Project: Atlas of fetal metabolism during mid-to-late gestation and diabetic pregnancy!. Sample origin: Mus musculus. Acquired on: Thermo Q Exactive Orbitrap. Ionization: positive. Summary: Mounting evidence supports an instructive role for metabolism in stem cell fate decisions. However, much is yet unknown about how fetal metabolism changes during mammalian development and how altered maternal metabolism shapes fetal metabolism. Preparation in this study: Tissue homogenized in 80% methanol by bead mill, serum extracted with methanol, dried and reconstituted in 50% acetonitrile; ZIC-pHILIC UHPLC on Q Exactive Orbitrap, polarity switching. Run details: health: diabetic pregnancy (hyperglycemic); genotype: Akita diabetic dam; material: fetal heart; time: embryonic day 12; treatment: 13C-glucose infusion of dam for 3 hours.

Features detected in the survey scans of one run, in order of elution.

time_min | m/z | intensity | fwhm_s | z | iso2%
4.47 | 192.0652 | 1.3e5 | 25 | - | -
4.47 | 132.0967 | 1.2e5 | 38 | - | -
4.47 | 241.0790 | 1.0e5 | 38 | - | -
4.47 | 132.0977 | 1.0e5 | 32 | - | -
4.47 | 134.1060 | 8.1e4 | 38 | - | -
4.47 | 204.0986 | 7.9e4 | 42 | - | -
4.47 | 222.1072 | 6.3e4 | 41 | - | -
4.47 | 76.0763 | 5.3e4 | 35 | - | -
4.47 | 136.0755 | 4.1e4 | 29 | - | -
4.47 | 132.1220 | 3.7e4 | 44 | - | -
4.47 | 177.0858 | 2.9e4 | 35 | - | -
4.47 | 387.0855 | 2.8e4 | 25 | - | -
4.47 | 137.0266 | 2.5e4 | 32 | - | -
4.47 | 256.0961 | 2.2e4 | 26 | - | -
4.47 | 240.1700 | 1.5e4 | 19 | - | -
4.52 | 197.1130 | 2.3e5 | 22 | - | -
4.52 | 204.0478 | 1.5e5 | 16 | - | -
4.52 | 420.1790 | 8.8e4 | 32 | 1 | -
4.52 | 204.1063 | 8.1e4 | 26 | - | -
4.52 | 212.1756 | 4.2e4 | 32 | - | -
4.52 | 120.1020 | 3.5e4 | 13 | - | -
4.52 | 201.1232 | 1.9e4 | 41 | - | -
4.52 | 186.1486 | 1.5e4 | 16 | - | -
4.57 | 204.1099 | 2.2e5 | 35 | - | -
4.57 | 126.0775 | 1.6e5 | 29 | - | -
4.57 | 204.1384 | 1.1e5 | 38 | - | -
4.57 | 200.1758 | 1.0e5 | 19 | - | -
4.57 | 145.0494 | 8.2e4 | 35 | - | -
4.57 | 514.3110 | 3.7e4 | 35 | - | -
4.57 | 132.0899 | 3.6e4 | 38 | - | -
4.57 | 329.0043 | 3.0e4 | 263 | - | -
4.57 | 409.0675 | 2.5e4 | 29 | - | -
4.57 | 197.9807 | 2.3e4 | 16 | - | -
4.57 | 307.0927 | 2.2e4 | 29 | - | -
4.57 | 452.3206 | 1.8e4 | 25 | - | -
4.57 | 192.9440 | 1.8e4 | 16 | - | -
4.57 | 171.0764 | 1.7e4 | 19 | - | -
4.57 | 183.1013 | 1.2e4 | 22 | - | -
4.62 | 205.1206 | 1.9e5 | 28 | - | -
4.62 | 85.0282 | 1.7e5 | 25 | - | -
4.62 | 146.0809 | 1.4e5 | 42 | - | -
4.62 | 132.1070 | 1.2e5 | 41 | - | -
4.62 | 370.2329 | 1.2e5 | 42 | 1 | -
4.62 | 132.0835 | 1.1e5 | 16 | - | -
4.62 | 413.3728 | 6.9e4 | 42 | - | -
4.62 | 240.1087 | 6.6e4 | 38 | - | -
4.62 | 190.0823 | 6.4e4 | 25 | - | -
4.62 | 133.0990 | 6.2e4 | 38 | - | -
4.62 | 102.0665 | 5.8e4 | 25 | - | -
4.62 | 107.9670 | 4.9e4 | 28 | - | -
4.62 | 216.0861 | 4.6e4 | 38 | - | -
4.62 | 262.1281 | 4.4e4 | 47 | - | -
4.62 | 411.3571 | 4.3e4 | 35 | - | -
4.62 | 100.1116 | 3.7e4 | 35 | - | -
4.62 | 204.3552 | 3.7e4 | 38 | - | -
4.62 | 159.0762 | 3.0e4 | 69 | - | -
4.62 | 322.1603 | 2.4e4 | 29 | - | -
4.62 | 122.0691 | 2.3e4 | 16 | - | -
4.62 | 444.2696 | 2.0e4 | 16 | - | -
4.62 | 242.0827 | 1.8e4 | 19 | - | -
4.62 | 144.1205 | 1.4e4 | 19 | - | -
4.62 | 95.0608 | 1.4e4 | 44 | - | -
4.68 | 118.0810 | 1.9e5 | 35 | - | -
4.68 | 187.1076 | 1.4e5 | 32 | - | -
4.68 | 118.1214 | 1.2e5 | 16 | - | -
4.68 | 319.0539 | 7.4e4 | 28 | - | -
4.68 | 618.3898 | 5.0e4 | 22 | - | -
4.68 | 350.1913 | 4.3e4 | 26 | - | -
4.68 | 286.1585 | 4.0e4 | 35 | - | -
4.68 | 203.8895 | 3.7e4 | 38 | - | -
4.68 | 312.1104 | 3.6e4 | 42 | - | -
4.68 | 677.2100 | 2.7e4 | 32 | - | -
4.68 | 747.2691 | 2.7e4 | 42 | - | -
4.68 | 217.0680 | 2.5e4 | 29 | - | -
4.68 | 117.1389 | 2.4e4 | 22 | - | -
4.68 | 468.2424 | 2.2e4 | 32 | - | -
4.68 | 191.1027 | 1.9e4 | 19 | - | -
4.73 | 204.0455 | 2.2e5 | 22 | - | -
4.73 | 280.1384 | 1.9e5 | 38 | - | -
4.73 | 186.1123 | 1.5e5 | 35 | - | -
4.73 | 204.1031 | 1.5e5 | 35 | - | -
4.73 | 204.1433 | 1.3e5 | 42 | - | -
4.73 | 204.1621 | 1.2e5 | 42 | - | -
4.73 | 204.1977 | 9.5e4 | 35 | - | -
4.73 | 204.0771 | 8.5e4 | 29 | - | -
4.73 | 132.1418 | 8.5e4 | 35 | - | -
4.73 | 118.0677 | 8.4e4 | 19 | - | -
4.73 | 340.2949 | 7.5e4 | 19 | - | -
4.73 | 204.0967 | 7.2e4 | 19 | - | -
4.73 | 132.1060 | 6.3e4 | 32 | - | -
4.73 | 102.0908 | 4.3e4 | 22 | - | -
4.73 | 132.0805 | 4.0e4 | 44 | - | -
4.73 | 127.0614 | 4.0e4 | 32 | - | -
4.73 | 316.2946 | 3.8e4 | 25 | - | -
4.73 | 211.0686 | 3.5e4 | 22 | - | -
4.73 | 132.1240 | 3.4e4 | 25 | - | -
4.73 | 132.1106 | 2.8e4 | 48 | - | -
4.73 | 316.2839 | 2.7e4 | 82 | - | -
4.73 | 491.2522 | 2.3e4 | 19 | - | -
4.73 | 214.1261 | 2.3e4 | 72 | - | -
4.73 | 175.0794 | 2.1e4 | 38 | - | -
4.73 | 239.1483 | 1.6e4 | 48 | - | -
4.79 | 189.0868 | 2.2e5 | 35 | 1 | -
4.79 | 118.0509 | 1.6e5 | 26 | - | -
4.79 | 164.0915 | 1.4e5 | 38 | - | -
4.79 | 204.0821 | 1.3e5 | 29 | - | -
4.79 | 259.1031 | 1.0e5 | 35 | - | -
4.79 | 392.1475 | 9.8e4 | 35 | 1 | -
4.79 | 563.5499 | 9.0e4 | 50 | - | -
4.79 | 204.1655 | 8.6e4 | 22 | - | -
4.79 | 217.1178 | 8.1e4 | 41 | - | -
4.79 | 150.0774 | 8.1e4 | 13 | - | -
4.79 | 150.1066 | 6.3e4 | 25 | - | -
4.79 | 205.1180 | 6.1e4 | 48 | - | -
4.79 | 150.0642 | 5.8e4 | 25 | - | -
4.79 | 307.0432 | 5.8e4 | 19 | - | -
4.79 | 248.1033 | 4.4e4 | 28 | - | -
4.79 | 127.1230 | 4.0e4 | 16 | - | -
4.79 | 344.1924 | 3.8e4 | 54 | - | -
4.79 | 106.0865 | 3.3e4 | 60 | - | -
4.79 | 339.6201 | 3.2e4 | 41 | - | -
4.79 | 414.1296 | 3.0e4 | 22 | - | -
4.79 | 286.0963 | 2.8e4 | 13 | - | -
4.79 | 387.1792 | 2.7e4 | 25 | - | -
4.79 | 274.1754 | 2.6e4 | 38 | - | -
4.79 | 656.2509 | 1.7e4 | 19 | - | -
4.84 | 291.0694 | 1.5e5 | 19 | - | -
4.84 | 193.0946 | 1.5e5 | 153 | - | -
4.84 | 445.1639 | 1.4e5 | 70 | - | -
4.84 | 104.0531 | 1.3e5 | 28 | - | -
4.84 | 186.1600 | 1.2e5 | 19 | - | -
4.84 | 140.0340 | 9.7e4 | 41 | - | -
4.84 | 676.2077 | 7.4e4 | 32 | - | -
4.84 | 150.0518 | 7.2e4 | 22 | - | -
4.84 | 132.0864 | 6.8e4 | 19 | - | -
4.84 | 150.0533 | 6.8e4 | 13 | - | -
4.84 | 248.1695 | 6.3e4 | 75 | - | -
4.84 | 209.0683 | 6.2e4 | 73 | - | -
4.84 | 248.1916 | 5.6e4 | 35 | - | -
4.84 | 151.0553 | 4.0e4 | 25 | - | -
4.84 | 176.1392 | 3.8e4 | 25 | - | -
4.84 | 400.1817 | 3.7e4 | 22 | - | -
4.84 | 388.1892 | 3.6e4 | 16 | - | -
4.84 | 342.2016 | 3.4e4 | 82 | - | -
4.84 | 302.1205 | 3.4e4 | 16 | - | -
4.84 | 184.0637 | 2.8e4 | 31 | - | -
4.84 | 112.0396 | 2.8e4 | 47 | - | -
4.84 | 150.0707 | 2.7e4 | 16 | - | -
4.84 | 169.1333 | 2.6e4 | 193 | - | -
4.84 | 150.0332 | 2.4e4 | 19 | - | -
4.84 | 172.0603 | 2.4e4 | 19 | - | -
4.84 | 206.0945 | 2.3e4 | 41 | - | -
4.84 | 341.0964 | 1.8e4 | 16 | - | -
4.84 | 238.1798 | 1.6e4 | 38 | - | -
4.89 | 119.0835 | 2.2e5 | 32 | - | -
4.89 | 127.0728 | 1.6e5 | 25 | - | -
4.89 | 118.0687 | 1.6e5 | 16 | - | -
4.89 | 204.1580 | 1.5e5 | 29 | - | -
4.89 | 118.0777 | 1.5e5 | 31 | - | -
4.89 | 118.0920 | 1.4e5 | 35 | - | -
4.89 | 227.0787 | 1.2e5 | 16 | - | -
4.89 | 150.0372 | 9.6e4 | 19 | - | -
4.89 | 235.1648 | 9.2e4 | 22 | - | -
4.89 | 151.0577 | 7.2e4 | 25 | - | -
4.89 | 141.0293 | 5.8e4 | 34 | - | -
4.89 | 319.1145 | 4.8e4 | 35 | - | -
4.89 | 150.0087 | 4.5e4 | 25 | - | -
4.89 | 321.2011 | 4.0e4 | 22 | - | -
4.89 | 155.0448 | 3.3e4 | 16 | - | -
4.89 | 237.1958 | 3.2e4 | 212 | - | -
4.89 | 249.1462 | 3.1e4 | 34 | - | -
4.89 | 224.1275 | 2.3e4 | 19 | - | -
4.89 | 514.2686 | 2.1e4 | 35 | - | -
4.94 | 154.0721 | 2.0e5 | 34 | - | -
4.94 | 201.1958 | 1.2e5 | 25 | - | -
4.94 | 118.0796 | 1.0e5 | 38 | - | -
4.94 | 118.0759 | 9.1e4 | 29 | - | -
4.94 | 136.0424 | 6.3e4 | 19 | - | -
4.94 | 372.1504 | 5.2e4 | 19 | - | -
4.94 | 173.1282 | 4.6e4 | 60 | - | -
4.94 | 184.0603 | 3.4e4 | 54 | - | -
4.94 | 106.0501 | 3.3e4 | 31 | - | -
4.94 | 323.1378 | 2.7e4 | 19 | - | -
4.94 | 150.0459 | 2.1e4 | 19 | - | -
5.00 | 343.1889 | 2.4e5 | 57 | - | -
5.00 | 416.1840 | 2.4e5 | 22 | 1 | -
5.00 | 118.0954 | 1.5e5 | 28 | - | -
5.00 | 212.0820 | 1.2e5 | 53 | - | -
5.00 | 382.1996 | 8.0e4 | 123 | - | -
5.00 | 473.1770 | 6.6e4 | 19 | - | -
5.00 | 551.1828 | 6.2e4 | 25 | - | -
5.00 | 456.1026 | 5.2e4 | 19 | - | -
5.00 | 119.0162 | 5.1e4 | 22 | - | -
5.00 | 144.0806 | 5.1e4 | 31 | - | -
5.00 | 252.1800 | 2.7e4 | 31 | - | -
5.00 | 186.1487 | 2.5e4 | 19 | - | -
5.05 | 229.1543 | 2.1e5 | 31 | - | -
5.05 | 213.1229 | 1.5e5 | 69 | - | -
5.05 | 118.1036 | 1.3e5 | 25 | - | -
5.05 | 176.1279 | 1.1e5 | 44 | - | -
